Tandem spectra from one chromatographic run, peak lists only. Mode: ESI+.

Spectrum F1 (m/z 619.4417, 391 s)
**weak (up to 5%)** 53.0759, 162.9759, 168.9423, 186.9404, 188.9432, 190.8494, 222.9503, 238.9397, 268.3014, 322.6638, 340.7731, 382.2361, 387.3038, 400.8000, 409.1350, 411.1545, 438.2290, 483.7025, 510.0676, 511.0795, 537.3836, 537.4006, 573.1482, 577.3300, 588.7682, 604.6373
**medium (5 to 20%)** 182.0633
**very strong (over 50%)** 619.4368

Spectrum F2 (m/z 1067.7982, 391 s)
**medium (5 to 20%)** 233.0143, 252.9566, 258.9366, 263.1978, 314.1879, 315.1839, 339.8625, 374.8167, 382.0649, 387.1784, 446.1160, 449.2112, 473.2277, 538.3931, 538.7341, 539.3857, 552.4346, 554.6730, 555.3903, 776.4429, 812.8883, 937.6449, 986.5175
**strong (20 to 50%)** 537.3988, 554.3972, 555.3961
**very strong (over 50%)** 313.1777, 553.3865

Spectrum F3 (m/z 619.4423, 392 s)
**weak (up to 5%)** 170.9396, 216.9796, 220.1772, 222.9383, 223.9588, 233.1084, 239.0872, 242.9551, 252.0899, 288.8817, 381.3920, 385.1649, 410.1581, 437.2425, 464.1957, 467.1464, 484.4248, 489.1367, 537.3871, 577.3461, 578.3249, 579.3396, 580.3273, 600.0501, 617.2607, 617.9087
**medium (5 to 20%)** 240.9620
**very strong (over 50%)** 619.4386

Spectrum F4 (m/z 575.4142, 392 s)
**weak (up to 5%)** 115.0209, 133.0897, 143.0107, 160.9545, 183.0771, 202.9921, 207.0159, 242.9604, 291.2104, 300.0601, 311.9427, 312.2697, 338.2534, 363.4214, 387.3075, 394.2076, 406.4499, 432.2099, 440.4293, 445.0360, 502.0527, 513.8141, 516.8459, 554.5414, 555.1603
**medium (5 to 20%)** 240.9516, 393.2108
**very strong (over 50%)** 575.4120

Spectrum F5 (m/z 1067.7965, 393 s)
**medium (5 to 20%)** 113.0930, 117.0922, 158.9583, 196.0843, 226.9497, 253.7739, 263.2007, 312.0798, 313.1038, 315.1756, 321.0925, 335.7213, 380.1841, 388.2678, 439.4232, 466.1747, 483.1859, 519.2697, 523.2777, 533.4158, 539.4039, 656.8322
**strong (20 to 50%)** 314.1813, 537.3905, 554.3832, 555.3749
**very strong (over 50%)** 313.1809, 553.3812

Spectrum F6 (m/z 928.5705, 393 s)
**medium (5 to 20%)** 282.8982, 303.8993, 321.9205, 360.8949, 369.2040, 403.2061, 413.1585, 415.1723, 416.2796, 417.2060, 485.1041, 494.7875, 539.4005, 540.3969, 541.5602, 629.5560, 632.9458, 660.0447, 792.8672
**strong (20 to 50%)** 180.9370, 214.0886, 282.8446, 403.1342, 415.1190, 745.4231, 745.5970
**very strong (over 50%)** 537.3948, 538.3969

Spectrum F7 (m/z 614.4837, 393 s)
**very strong (over 50%)** 104.0506, 152.9853, 172.0818, 174.0246, 177.1128, 178.9612, 183.0609, 198.9824, 208.9736, 216.9844, 221.9468, 222.9413, 235.0055, 241.1351, 247.1528, 327.0799, 369.3532, 370.3522, 371.2337, 382.2865, 386.1869, 387.1900, 401.1664, 403.1702, 409.1313, 498.3135, 554.3868, 601.2794

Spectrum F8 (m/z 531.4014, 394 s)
**strong (20 to 50%)** 89.0177, 89.0947, 115.0208, 144.0168, 144.9786, 145.0122, 161.0276, 161.0629, 180.9449, 181.9664, 209.0569, 217.9822, 234.9954, 262.1812, 299.8737, 314.2316, 323.8193, 349.1845, 366.8898, 373.2418, 374.2192, 378.3348, 403.1859, 498.3665, 528.2061
**very strong (over 50%)** 104.9999, 143.0172, 216.9816

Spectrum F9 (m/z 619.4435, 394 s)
**medium (5 to 20%)** 107.9644, 170.0979, 177.8631, 217.9793, 334.1184, 385.1645, 411.1540, 434.1815, 540.3932
**strong (20 to 50%)** 109.0903, 112.0707, 132.9702, 168.9387, 218.9606, 240.9539, 242.9525, 268.3304, 331.1454, 332.2183, 333.8892, 399.3072, 409.1341, 411.1863, 537.3980, 538.4008, 577.3284, 617.2908
**very strong (over 50%)** 619.4365

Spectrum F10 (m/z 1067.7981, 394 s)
**medium (5 to 20%)** 104.9967, 106.9905, 107.9665, 132.0080, 153.8456, 207.0988, 263.1947, 282.2221, 312.9099, 314.1601, 328.9360, 382.8429, 395.2403, 398.1381, 419.1879, 455.2506, 503.9227, 532.2576, 538.3992, 548.0312, 554.7942, 555.3853, 647.6414, 792.8947
**strong (20 to 50%)** 537.3910, 554.3856
**very strong (over 50%)** 313.1792, 553.3823

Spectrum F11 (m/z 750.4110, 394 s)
**medium (5 to 20%)** 164.0446, 170.9270, 175.1343, 235.0114, 237.0510, 273.0262, 273.9265, 277.9252, 372.4463, 387.2171, 403.1859, 424.2562, 447.1470, 455.7306, 490.1934, 607.3705, 609.3097, 632.4195, 653.3421, 698.9789, 709.8558, 712.3624, 713.2006
**strong (20 to 50%)** 537.4044, 693.3426, 710.3748, 711.3727
**very strong (over 50%)** 709.3795

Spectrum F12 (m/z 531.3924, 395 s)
**weak (up to 5%)** 101.0015, 123.1231, 128.9548, 133.8877, 144.9620, 162.9820, 178.0837, 182.9102, 202.0235, 203.0007, 234.9968, 236.0717, 242.9778, 255.2314, 265.1224, 271.0699, 275.2080, 354.3009, 385.1674, 405.1751, 464.7450, 492.1040, 525.3288, 528.9419
**medium (5 to 20%)** 104.9985, 216.9885, 349.1794
**very strong (over 50%)** 531.3855

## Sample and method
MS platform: maXis
Preparation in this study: Stock compounds (10 mM DMSO) pooled per row into methanol, diluted to 10 µM; Kinetex C18 column, 7 min water-acetonitrile gradient with 0.1% formic acid; Bruker maXis qTOF, positive ESI, data-dependent MS/MS.
Study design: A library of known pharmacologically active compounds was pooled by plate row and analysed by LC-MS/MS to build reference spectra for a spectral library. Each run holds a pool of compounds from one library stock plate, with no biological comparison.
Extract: methanol
Run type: standard
Dose: 10 µM
Data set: NIH Pharmacologically Active Library
MassIVE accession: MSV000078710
